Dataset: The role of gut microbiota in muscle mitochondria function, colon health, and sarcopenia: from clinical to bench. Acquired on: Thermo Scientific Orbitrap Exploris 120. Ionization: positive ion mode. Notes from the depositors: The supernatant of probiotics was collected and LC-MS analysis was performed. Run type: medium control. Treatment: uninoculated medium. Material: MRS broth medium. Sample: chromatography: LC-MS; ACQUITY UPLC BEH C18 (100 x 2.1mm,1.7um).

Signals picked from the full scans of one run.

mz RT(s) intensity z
455.2 219 2.9e6 -
361.2 219 1.9e6 -
488.3 219 1.8e6 1
304.1 219 1.7e6 -
286.1 219 1.7e6 -
315.2 219 1.6e6 -
573.1 219 1.5e6 1
1070.5 219 1.0e6 1
477.2 219 9.3e5 1
740.3 219 8.4e5 1
549.3 219 8.2e5 -
546.8 219 8.1e5 -
718.4 219 7.5e5 1
469.2 219 7.5e5 1
506.3 219 7.1e5 -
383.2 219 6.7e5 -
673.3 219 6.5e5 1
86.1 220 7.6e6 -
264.1 220 2.4e6 -
253.1 220 2.1e6 -
88.0 220 1.9e6 -
175.1 220 1.6e6 -
235.1 220 1.5e6 -
414.3 220 1.4e6 -
734.3 220 1.2e6 1
155.0 220 1.1e6 -
177.0 220 9.4e5 -
572.1 220 5.7e5 -
502.3 220 5.3e5 -
409.2 221 2.9e6 -
550.1 221 2.7e6 1
345.2 221 2.4e6 1
642.3 221 1.9e6 1
472.2 221 1.8e6 1
178.1 221 1.6e6 -
269.1 221 1.5e6 -
317.2 221 1.5e6 -
241.1 221 1.2e6 -
679.4 221 1.1e6 1
664.3 221 1.0e6 1
712.4 221 9.5e5 -
183.1 221 9.2e5 -
176.1 221 8.2e5 -
454.3 221 6.7e5 -
616.2 221 6.5e5 -
309.1 221 8.2e6 -
567.2 221 7.9e6 1
110.1 221 4.8e6 -
331.1 221 4.3e6 -
375.2 221 4.1e6 1
182.1 221 3.8e6 -
600.2 221 3.3e6 1
578.3 221 3.1e6 -
622.3 221 2.5e6 1
542.3 221 1.8e6 -
338.2 221 1.2e6 -
267.1 221 1.1e6 -
583.2 221 8.5e5 -
564.2 221 7.5e5 -
337.1 221 7.4e5 -
205.1 221 6.0e5 -
168.1 222 5.1e6 1
545.2 222 4.4e6 1
282.1 222 3.9e6 -
187.1 222 3.4e6 1
417.2 222 1.9e6 1
622.8 222 1.8e6 -
633.3 222 1.8e6 -
389.2 222 1.6e6 -
189.1 222 1.2e6 -
633.8 222 1.1e6 -
596.3 222 8.3e5 1
738.3 222 7.4e5 1
476.2 222 6.9e5 -
691.3 222 6.7e5 1
196.1 222 6.7e5 -
527.3 222 6.4e5 -
146.1 223 6.7e6 1
243.1 223 6.0e6 -
485.2 223 3.6e6 -
231.1 223 3.6e6 1
813.4 223 3.4e6 1
507.2 223 3.4e6 1
218.1 223 2.0e6 -
626.3 223 1.7e6 1
398.2 223 1.7e6 -
259.1 223 1.6e6 -
357.2 223 1.6e6 -
648.3 223 1.4e6 1
525.3 223 1.3e6 -
401.2 223 9.6e5 -
835.4 223 9.6e5 1
523.2 223 9.0e5 1
396.2 223 6.9e5 1
286.2 223 6.3e5 -
293.1 223 6.0e5 -
716.3 223 5.6e5 1
570.3 223 5.8e6 1
592.3 223 4.1e6 1
491.2 223 3.2e6 1
